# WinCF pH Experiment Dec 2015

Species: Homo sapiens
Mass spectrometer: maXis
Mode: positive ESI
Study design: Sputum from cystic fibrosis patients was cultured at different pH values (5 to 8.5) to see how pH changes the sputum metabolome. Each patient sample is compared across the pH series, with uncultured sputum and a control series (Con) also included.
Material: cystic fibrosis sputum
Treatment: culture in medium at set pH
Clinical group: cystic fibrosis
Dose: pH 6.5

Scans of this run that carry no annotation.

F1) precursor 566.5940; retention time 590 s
172.0784:13
199.1351:16
282.3126:77
298.3137:13
322.3989:13
351.2325:16
425.3954:59
450.4278:18
457.4308:13
461.3994:13
504.4581:23
520.5788:100
521.5778:63
548.5903:34
563.4828:19
564.4680:20
564.6354:18
566.5985:18

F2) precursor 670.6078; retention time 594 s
144.0734:15
165.1115:17
166.0801:14
166.1039:24
260.2652:17
264.2645:25
335.2130:20
337.2690:27
338.2742:21
345.3264:17
355.2809:29
460.5099:15
538.5887:17
614.2665:15
617.5095:22
667.6042:31
668.6134:40
670.6072:100

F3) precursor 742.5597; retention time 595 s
120.9642:9
164.0055:14
184.0711:100
185.0760:4
265.2512:4
363.2893:4
577.5362:4
601.5133:14
602.5133:9
603.5344:18
604.5386:9
605.5403:5
683.4964:6
684.5005:5
738.5455:7
739.5487:8
740.5467:6
742.5668:15

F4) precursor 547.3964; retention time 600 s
139.1534:25
167.0956:24
282.2765:80
283.2825:40
284.2592:50
322.2017:33
363.1616:37
419.2316:34
420.2334:25
487.3726:96
489.3907:90
492.5504:71
508.5515:43
509.5489:67
526.4458:31
545.4474:36
545.5823:33
547.3962:100

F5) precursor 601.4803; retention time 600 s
135.0220:3
177.1747:3
252.2684:3
258.2425:3
264.2637:4
265.1468:3
283.1996:3
311.2928:8
312.2949:4
317.2052:3
321.2376:56
322.2427:9
323.2497:4
338.3020:3
541.5487:3
598.5758:3
599.6205:3
601.4797:100

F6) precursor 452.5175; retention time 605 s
125.0948:8
135.1191:8
156.1813:9
165.1226:7
189.0168:7
242.2829:7
254.2859:13
280.3061:8
281.1422:7
296.2972:7
376.3604:9
382.3929:7
406.3213:8
433.4543:8
449.3802:9
450.4555:9
450.5194:8
452.5184:100

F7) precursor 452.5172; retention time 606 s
96.0851:5
130.0923:4
154.1260:4
187.0376:6
205.0441:4
228.2632:5
242.2782:4
280.2959:6
283.1287:6
325.2106:5
350.3773:6
395.1902:6
395.3812:9
408.4435:4
411.2284:6
413.2766:7
450.2568:4
452.5157:100

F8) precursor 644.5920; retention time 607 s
111.1137:22
123.1144:41
139.1531:16
264.2687:58
277.2159:20
277.2523:15
282.2773:24
313.2672:18
364.3630:16
401.3785:26
453.3203:17
505.4532:21
527.4412:19
587.4222:19
588.4556:21
641.5472:15
641.5869:16
644.5932:100

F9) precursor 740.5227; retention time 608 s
120.9670:14
145.9959:17
164.0072:100
184.0713:56
231.2036:11
286.3097:11
578.5303:12
597.4805:13
598.4827:21
599.4971:18
601.5162:35
603.5366:32
683.4998:35
684.5060:12
695.4589:17
697.4709:24
738.5462:41
740.5170:28

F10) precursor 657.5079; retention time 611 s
109.1038:11
132.1046:11
141.1609:10
151.1082:12
163.1453:11
164.0048:13
211.1757:10
264.2676:11
265.2714:25
281.3326:11
287.2283:11
377.2639:13
522.6169:11
618.5473:10
654.4778:19
655.4865:11
655.6538:14
657.5051:100

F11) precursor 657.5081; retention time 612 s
97.1012:15
109.1039:19
124.0859:10
130.1675:10
135.0847:9
139.1465:9
264.2289:10
265.2705:9
321.2385:14
369.4016:10
377.2654:14
461.4930:9
495.4930:10
522.5925:15
654.4797:12
654.6692:15
655.4990:17
657.5071:100

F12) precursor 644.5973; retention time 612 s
125.1345:13
134.0769:15
139.0959:14
153.0499:15
165.0719:13
173.0713:13
250.2492:14
264.2662:65
277.2100:16
282.2783:17
303.3022:13
320.3044:13
373.3878:13
407.3936:38
429.4461:18
585.4904:16
587.4285:16
644.5941:100

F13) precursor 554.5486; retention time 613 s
151.1465:12
263.2034:17
264.2639:14
269.1175:12
270.2764:74
283.2621:20
283.3155:17
286.3115:20
298.3091:12
311.2919:58
312.2952:28
313.1810:23
314.1807:13
375.3501:14
492.5537:15
551.6234:26
552.6100:15
554.5504:100

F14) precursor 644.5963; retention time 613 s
95.0843:9
104.0719:12
121.1025:9
123.1124:10
166.1031:11
189.1236:9
227.1291:9
262.2547:9
264.2649:41
269.2447:9
286.2619:9
286.3100:12
336.3194:14
380.2465:9
515.3930:11
641.5950:10
642.5923:12
644.5952:100

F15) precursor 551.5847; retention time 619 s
137.1335:19
254.2809:23
256.2592:20
264.2604:24
268.3003:20
270.2778:100
282.3118:33
298.3467:24
311.2921:93
313.1776:42
372.3500:17
489.3883:25
492.5497:91
493.5530:36
494.5594:16
508.5454:27
511.5587:18
534.6191:20

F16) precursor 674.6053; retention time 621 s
124.0870:25
135.0060:27
138.0885:28
139.1510:36
149.0243:26
166.0973:83
184.0699:87
265.2734:41
292.2959:26
299.2682:25
302.2227:26
325.2739:28
615.4589:51
616.4555:44
617.5073:59
672.4093:41
672.6129:29
674.6006:100

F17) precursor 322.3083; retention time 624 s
120.9867:9
135.0477:11
143.0877:10
144.0571:7
150.0740:9
197.1070:11
205.0816:9
210.0939:7
214.1094:7
219.1241:10
235.1259:7
239.1084:9
240.1210:10
283.1662:7
303.1603:8
318.3116:11
320.1657:9
322.3098:100

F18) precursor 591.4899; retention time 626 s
264.2700:20
282.2738:27
309.3268:25
324.3317:25
327.3399:34
469.3936:24
472.4169:20
529.4189:38
530.4278:23
531.4321:23
531.4738:43
532.4729:33
588.4825:80
588.5506:31
589.4453:30
589.4809:100
589.5717:21
591.4868:56

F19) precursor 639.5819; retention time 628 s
147.1154:27
193.0370:19
209.2248:15
213.1595:15
225.2223:15
268.2984:15
279.1142:35
282.2755:17
283.2764:25
286.3056:15
335.1760:26
337.2667:16
422.3540:18
495.4417:15
508.5391:18
508.5551:17
636.3999:19
639.5789:100

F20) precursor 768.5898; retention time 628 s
109.1061:13
120.9694:20
146.9804:13
164.0057:43
184.0728:100
480.5159:80
481.5155:50
482.5079:15
508.5553:13
509.5486:14
626.5137:16
627.5367:19
709.5051:17
711.5305:17
723.4850:17
765.5466:13
766.5606:24
768.5963:36

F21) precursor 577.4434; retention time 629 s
165.1255:15
186.0797:14
270.3127:11
282.2770:13
282.3127:23
296.3307:15
455.3946:12
515.4079:78
516.4076:17
516.4521:15
517.4218:87
518.4202:34
520.5763:35
521.5788:16
537.3575:15
575.4342:39
575.5305:12
577.4451:100

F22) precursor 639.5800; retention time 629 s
153.1261:12
216.0802:13
264.2690:21
279.1097:20
284.2946:13
324.2764:16
328.2478:14
377.3875:13
383.3427:13
421.3489:14
508.5412:17
510.2300:13
510.5560:15
580.5941:21
610.8783:14
637.4324:14
637.6249:13
639.5804:100

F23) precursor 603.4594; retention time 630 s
122.0714:19
123.0885:12
124.0858:34
125.0669:15
173.1339:10
177.0162:10
229.1560:10
284.2910:16
288.2769:10
480.5043:10
483.4290:13
543.4349:100
544.4449:21
545.4556:16
546.4468:14
601.4554:14
601.5107:24
603.4578:55

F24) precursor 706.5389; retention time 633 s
124.0867:4
158.0703:4
184.0718:100
185.0739:7
563.4992:7
644.2660:5
644.6024:5
667.2413:20
668.2382:16
669.2303:5
669.2651:7
703.4992:7
703.6253:8
704.4402:4
704.5169:6
704.6237:14
704.7917:9
706.5366:34

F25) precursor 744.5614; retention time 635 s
151.1134:6
164.0072:22
177.1093:7
184.0728:100
185.0782:9
239.2410:6
337.2834:6
537.4830:7
603.5374:34
604.5372:21
605.5385:9
674.6103:7
675.5978:8
675.6423:7
683.4950:7
684.5016:9
698.4803:7
741.5229:12

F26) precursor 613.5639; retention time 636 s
141.1492:12
161.1293:11
185.1346:11
286.3087:13
291.2347:12
308.2982:16
311.2924:14
314.3130:12
336.3216:15
353.2596:12
480.5133:34
481.5193:13
520.5697:13
557.4495:14
557.4897:13
611.4702:15
611.6224:16
613.5668:100

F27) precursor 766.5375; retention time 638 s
123.0947:7
164.0067:36
166.0128:6
179.9801:6
184.0725:17
185.0729:8
185.9900:7
287.3088:7
361.2774:6
382.3931:6
480.5099:100
481.5152:32
625.5201:12
700.4730:7
709.5037:14
710.5138:6
763.5213:7
764.5159:8

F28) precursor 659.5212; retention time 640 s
120.0634:10
124.0870:17
139.1486:9
141.1631:9
147.0788:9
251.2329:9
289.2935:11
310.2864:11
335.3300:8
373.2316:9
374.2360:9
510.5842:8
538.5916:14
601.6412:8
657.5103:20
657.5699:14
657.6185:14
659.5239:100

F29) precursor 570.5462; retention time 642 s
124.0854:35
124.1179:15
132.1035:16
149.1157:16
165.1610:16
175.1116:17
220.2109:16
256.2435:16
286.3091:26
311.2906:100
312.2884:21
336.3579:24
345.1643:16
480.5193:17
521.5819:24
568.5068:16
568.5674:23
570.5388:19

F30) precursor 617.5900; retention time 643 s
137.1068:24
139.1440:23
308.2963:96
310.3127:32
325.1432:26
325.3171:100
333.0626:30
335.3381:48
336.3270:63
337.3317:44
353.3523:93
355.3649:24
557.4480:38
559.5074:48
614.5616:62
615.5140:29
615.5793:43
615.6689:30

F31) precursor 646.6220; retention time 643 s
109.1079:8
110.0612:8
124.0848:9
125.0744:8
165.1187:13
166.0958:26
179.1198:9
252.2673:10
262.2492:26
264.2657:100
265.2678:9
280.2639:14
576.5067:12
585.5390:8
588.5444:21
644.5068:9
644.6004:31
646.6251:37

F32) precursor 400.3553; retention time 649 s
118.0850:8
123.0814:7
168.9868:8
172.1328:6
215.0320:9
222.0851:6
236.0500:6
244.1789:6
249.1869:6
253.1218:7
259.1986:8
281.2254:8
339.2949:7
345.2824:6
354.2197:6
355.1819:7
398.2935:8
400.3552:100

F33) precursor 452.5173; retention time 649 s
97.1051:13
109.0995:12
130.1649:13
191.1848:11
197.1039:13
228.2688:10
240.2744:10
244.2612:16
266.2811:13
275.2700:11
324.2257:10
350.3818:11
359.1907:13
405.2572:12
405.3320:13
409.3643:10
436.4487:15
452.5168:100

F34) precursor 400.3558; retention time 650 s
104.0658:8
129.0922:4
132.0999:4
146.0992:6
151.0762:7
156.1342:5
159.0739:4
169.1575:5
172.1334:4
175.1491:5
259.1899:6
286.1508:5
309.1843:4
343.2096:4
397.4107:4
398.2195:5
398.2882:8
400.3542:100

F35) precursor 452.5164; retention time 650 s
109.1057:13
130.1582:17
135.0059:15
137.1323:13
151.0983:13
151.1422:12
182.0879:14
187.0352:13
226.2521:13
244.2628:19
245.2362:15
249.1054:13
259.0323:13
298.3162:14
405.2561:13
410.3222:17
450.4051:14
452.5143:100

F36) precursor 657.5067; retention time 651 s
95.0824:11
106.0503:10
140.1447:10
163.0576:10
163.0754:10
245.2177:10
258.2428:10
264.2545:10
301.2903:11
319.2275:23
376.2505:14
377.2741:19
465.4083:10
538.6158:10
588.5578:10
637.5975:11
655.5520:13
657.5069:100

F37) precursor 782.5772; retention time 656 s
146.9814:7
148.9438:5
155.1772:6
184.0717:100
184.1082:6
185.0762:7
186.0745:5
245.2228:6
309.1887:5
337.2726:17
339.2867:10
361.2717:9
369.3675:5
420.3177:7
585.5535:8
646.5803:7
688.6321:6
780.5508:6

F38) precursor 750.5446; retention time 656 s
124.9990:13
161.0941:10
164.0026:11
184.0716:100
185.0729:24
186.0799:13
203.1933:12
264.2703:12
314.2709:13
338.2896:11
361.2716:55
362.2757:19
387.2851:12
609.5308:17
611.5440:12
616.5555:14
709.5105:11
748.5832:12

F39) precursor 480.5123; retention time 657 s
100.1094:6
111.1125:5
125.1300:5
177.0851:6
198.2221:7
228.2271:6
256.2603:5
258.2749:10
270.3126:5
282.3204:7
297.3011:7
317.1775:6
444.4513:5
449.4861:7
462.4595:5
477.5266:5
478.5591:7
480.5146:100

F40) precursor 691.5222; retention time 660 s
128.0362:6
177.0927:6
285.9826:7
385.3569:6
423.3542:6
435.2822:7
545.4791:7
550.5107:13
551.5134:6
628.2797:6
628.5388:6
687.5804:5
688.5558:11
689.4974:11
689.5624:8
689.6124:18
689.6722:8
691.5209:100

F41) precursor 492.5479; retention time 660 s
97.1108:10
111.1123:15
171.1125:9
240.2004:8
242.2865:14
243.2757:8
254.2442:19
254.2777:12
255.2471:8
256.2699:10
272.2308:9
284.3008:9
296.3280:9
422.4080:16
463.5009:13
490.4208:21
490.5307:16
492.5478:100

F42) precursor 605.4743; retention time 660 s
97.0775:37
111.0935:16
259.2371:15
263.2953:15
264.2664:17
282.3117:23
284.2966:33
483.4608:17
485.4276:18
543.4384:41
543.4721:45
543.5400:15
544.4384:19
545.4467:37
546.3802:17
546.4656:19
603.4597:100
605.4700:98

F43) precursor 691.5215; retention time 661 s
125.0846:9
132.0990:15
152.0869:13
184.0661:12
296.3184:8
435.2862:9
466.5328:9
510.5632:18
550.5131:35
586.4799:10
631.4771:11
688.5906:15
688.6691:17
689.4844:12
689.5658:29
689.6971:22
689.7461:9
691.5223:100

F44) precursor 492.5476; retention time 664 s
108.0825:7
124.0879:7
173.0476:6
177.0955:6
185.1614:6
198.2248:6
228.0528:6
240.2376:6
242.2802:10
254.2771:10
271.2873:6
447.4484:6
450.5081:6
463.4901:7
486.7124:6
490.5032:12
490.5194:7
492.5471:100

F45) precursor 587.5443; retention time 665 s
135.1214:12
231.1009:11
304.2970:11
321.2688:10
323.2029:11
323.3011:13
348.2433:10
413.2590:11
511.3750:10
529.4441:38
530.4248:19
531.4325:16
531.4728:21
585.4442:22
585.4839:14
585.5005:12
585.5989:13
587.5465:100

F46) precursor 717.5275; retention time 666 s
118.0851:20
132.0976:13
139.0947:15
177.0134:13
184.0712:100
258.2842:16
265.2488:21
297.2184:14
308.2867:13
311.1940:12
313.2770:13
575.5102:23
576.5258:15
577.5217:15
578.5186:19
658.5142:16
715.5121:15
715.5846:43

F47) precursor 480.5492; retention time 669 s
95.0901:2
113.1225:2
198.2201:6
242.2836:3
254.2816:9
258.2789:3
270.3189:3
272.2605:2
280.3042:3
282.3120:4
311.1520:3
449.4826:8
450.4838:3
462.4648:2
465.5200:3
469.1855:2
478.5321:9
480.5471:100

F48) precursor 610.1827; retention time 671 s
147.0651:23
149.0441:21
221.0855:45
239.0887:64
258.2905:17
281.0489:16
282.3091:20
285.0030:29
299.0605:39
311.2849:17
355.0695:100
357.0660:33
374.0835:22
400.9812:24
415.0350:20
416.0421:19
510.5623:19
607.5153:34

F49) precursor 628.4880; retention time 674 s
109.1028:9
115.0398:9
118.0880:8
183.0655:8
216.9663:8
264.2706:10
283.3264:8
334.3443:8
521.5800:9
558.4255:8
560.4996:100
561.5034:48
562.5034:13
571.4777:11
583.5334:8
613.6243:8
626.5622:9
626.6587:15

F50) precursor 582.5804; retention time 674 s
254.2855:30
264.2679:18
265.2659:13
282.3091:42
286.3055:15
296.3304:13
298.3081:45
304.2650:17
311.2913:42
312.2979:16
326.3593:12
372.3506:20
492.5644:15
520.5742:32
521.5785:14
579.3508:20
580.6426:15
582.5831:100

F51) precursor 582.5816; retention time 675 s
97.0990:15
123.1166:18
254.2811:28
264.1863:20
272.2865:18
282.3125:32
283.3114:29
285.2958:24
298.3067:42
299.3107:17
309.1702:17
311.2911:100
312.2974:31
411.2890:15
520.5811:28
521.5880:22
524.5856:17
582.5856:99

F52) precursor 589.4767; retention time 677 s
115.0781:35
125.0876:28
151.1545:31
214.1294:31
254.2523:50
297.1740:30
306.2766:59
307.2798:54
308.2936:99
309.2951:49
310.3082:37
325.3162:48
526.5366:32
529.4519:51
531.4744:64
532.4695:39
587.5438:72
589.4727:100

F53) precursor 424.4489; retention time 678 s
97.0991:5
98.0948:5
99.0777:4
102.0949:4
121.1090:5
158.1552:4
158.9637:5
164.1025:4
172.1689:13
200.1996:14
214.2211:5
219.1385:4
228.2285:17
256.2597:8
277.1699:5
281.3066:5
377.2674:4
424.4492:100

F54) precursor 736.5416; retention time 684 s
98.9828:11
137.1301:11
164.0067:25
184.0709:100
185.0782:22
203.1814:10
311.2505:10
339.2900:10
552.3295:10
592.5872:9
607.4030:18
608.4059:10
613.4702:10
663.4584:16
664.4556:20
665.4560:17
695.4600:16
734.6506:10

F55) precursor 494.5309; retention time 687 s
111.1165:8
132.0998:7
176.0599:7
189.1261:6
199.2194:6
227.2488:7
240.2651:16
242.2505:6
268.1268:7
268.2985:16
282.3099:9
284.1467:8
294.1385:6
450.5093:7
463.5048:6
478.4863:6
492.5473:42
494.5266:100

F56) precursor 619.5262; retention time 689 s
109.0957:10
113.0742:11
207.0995:12
240.2597:10
292.2740:11
344.2352:12
452.3828:10
554.4456:12
557.4566:52
557.4927:38
558.4409:21
558.4866:14
559.5001:58
560.5126:18
616.5743:11
617.4791:87
617.5881:10
619.5258:100

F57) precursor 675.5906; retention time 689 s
94.0985:13
126.9535:13
139.0869:15
165.9313:13
264.2662:23
269.2551:13
292.3020:23
323.1716:14
417.0798:14
551.3298:29
560.5001:16
607.3964:31
613.5455:13
672.6284:33
673.5333:38
673.6301:52
673.7520:13
675.5952:100

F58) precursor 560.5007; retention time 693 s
106.9551:3
148.0861:4
232.1057:4
250.1234:4
281.3093:3
282.2769:5
295.1627:4
306.2773:6
307.3004:4
308.2906:4
325.3298:5
499.4511:4
503.3963:3
513.4728:3
518.4444:3
557.5135:4
558.5603:30
560.5016:100

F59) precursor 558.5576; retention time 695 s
124.0848:10
165.1125:9
209.1065:9
215.0876:9
270.3059:9
280.2618:8
282.2782:18
300.2319:9
306.2812:17
325.3080:10
332.1271:8
453.2406:9
464.3026:9
499.4652:12
511.2405:9
516.5289:9
556.5851:14
558.5564:100

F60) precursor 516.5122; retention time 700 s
124.0893:13
135.1146:15
149.1305:17
254.2450:32
255.1217:12
255.2901:13
259.2836:15
283.3267:14
288.3107:12
347.2212:14
405.3366:15
436.4576:13
469.3582:14
485.4855:14
496.5552:15
513.5704:92
514.4100:17
514.5350:100

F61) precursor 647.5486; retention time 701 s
98.0753:10
124.0842:13
165.1562:10
252.2657:21
264.2683:100
265.2685:20
282.2788:28
310.3022:12
536.5748:18
537.5693:11
586.4861:10
586.5275:12
587.5077:25
587.5310:12
587.5392:19
632.6253:15
645.5309:45
647.5441:37

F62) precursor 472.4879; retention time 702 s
164.0775:13
172.1131:10
177.0854:12
188.1357:13
198.2309:11
213.2438:11
245.2650:11
258.2755:11
281.1298:11
285.2243:11
288.9429:10
429.3795:10
463.8069:13
469.3046:11
469.5166:14
470.3172:14
470.3708:17
472.4850:100

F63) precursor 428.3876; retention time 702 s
105.0662:7
109.0667:7
109.0957:6
123.1149:6
151.0816:7
163.1139:7
177.0563:8
198.0798:6
198.1637:7
236.1699:8
297.3428:10
302.1716:6
369.1805:6
419.4299:8
426.1457:8
426.3228:6
426.4643:10
428.3874:100

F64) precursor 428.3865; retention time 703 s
111.1168:6
118.0897:9
148.0741:8
163.0883:6
188.1465:7
198.2195:6
202.2109:9
213.9961:6
254.2908:7
258.1826:8
267.2298:7
279.2328:6
340.1385:6
375.3438:7
412.3714:7
426.3916:7
426.4608:9
428.3883:100

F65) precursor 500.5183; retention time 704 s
167.0650:13
170.1911:14
176.1052:12
209.0810:16
235.2541:17
256.2930:18
259.2804:16
272.2939:16
273.1146:12
295.1151:13
295.1595:12
336.3326:14
479.5386:15
497.5672:18
498.0764:17
498.5128:20
498.5595:31
500.5191:100

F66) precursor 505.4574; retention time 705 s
104.1104:36
124.0847:37
125.0698:40
139.0970:34
198.2191:42
207.0961:38
242.2804:63
252.2781:37
256.2580:100
278.2830:38
282.2767:57
284.3100:51
285.3108:41
286.3172:49
324.2939:41
501.3549:48
503.4356:78
505.4644:43

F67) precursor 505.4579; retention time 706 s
124.0869:64
135.1237:25
155.1223:34
227.1800:29
237.0988:25
254.2796:48
256.2573:100
263.1584:27
284.2943:46
371.2180:26
463.5315:33
489.5230:35
502.5283:26
503.3170:30
503.3676:48
503.4347:36
503.5291:56
505.4557:46

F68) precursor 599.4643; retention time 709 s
123.0422:6
124.0902:10
221.1449:6
226.9741:7
282.3168:11
311.2973:12
312.3104:6
402.3294:7
522.4227:6
541.4863:9
558.5533:22
559.5594:7
595.5878:6
596.5779:7
597.3745:7
597.5702:8
597.6335:8
599.4640:100

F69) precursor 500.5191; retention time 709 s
110.0738:13
118.0855:14
124.0918:17
132.0981:14
136.0918:12
158.9717:15
202.0077:12
255.1224:13
259.2777:19
264.2682:13
268.1832:13
286.3174:14
332.2440:15
452.5049:13
497.5758:59
497.6761:17
498.5732:16
500.5170:100

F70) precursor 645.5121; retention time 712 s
149.0866:13
262.2537:14
264.2675:30
268.3027:14
281.1456:11
295.2614:12
362.9910:13
386.1965:15
527.4828:13
542.3267:12
575.5185:12
582.5960:11
585.4940:21
585.5031:26
587.5010:15
629.5961:12
643.4686:13
645.5142:100

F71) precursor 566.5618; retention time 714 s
242.2907:8
264.2623:31
265.2701:15
282.2765:10
283.2565:13
287.2925:9
287.3161:8
296.1610:8
311.2932:100
464.5176:10
520.5693:10
548.5397:10
563.5327:11
563.5455:13
564.4132:11
564.5140:21
564.6315:11
566.5627:69

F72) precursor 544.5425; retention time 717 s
90.9759:14
137.1278:14
154.0919:13
166.0950:27
178.0891:16
191.0643:14
248.2531:14
283.2556:26
284.2963:16
285.9092:15
312.3001:17
320.0767:16
348.1852:14
425.4559:15
487.4631:14
517.5428:13
541.5512:100
542.5586:90

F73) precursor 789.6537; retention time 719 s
124.0833:23
153.0915:13
184.0723:100
185.0795:15
196.1507:16
323.2888:14
339.2867:19
410.8703:16
494.5611:38
495.5641:13
511.5766:16
661.5921:16
662.5895:21
786.6838:27
787.6124:29
787.6728:31
787.7277:20
789.6612:55

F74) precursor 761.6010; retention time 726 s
155.1130:4
182.0347:3
184.0718:100
185.0750:4
251.1373:3
313.2923:3
314.2642:3
319.2279:3
331.2266:4
494.5704:8
495.5657:8
699.5518:3
705.4906:3
759.3456:4
759.5811:30
759.6302:11
759.6920:10
761.6113:19
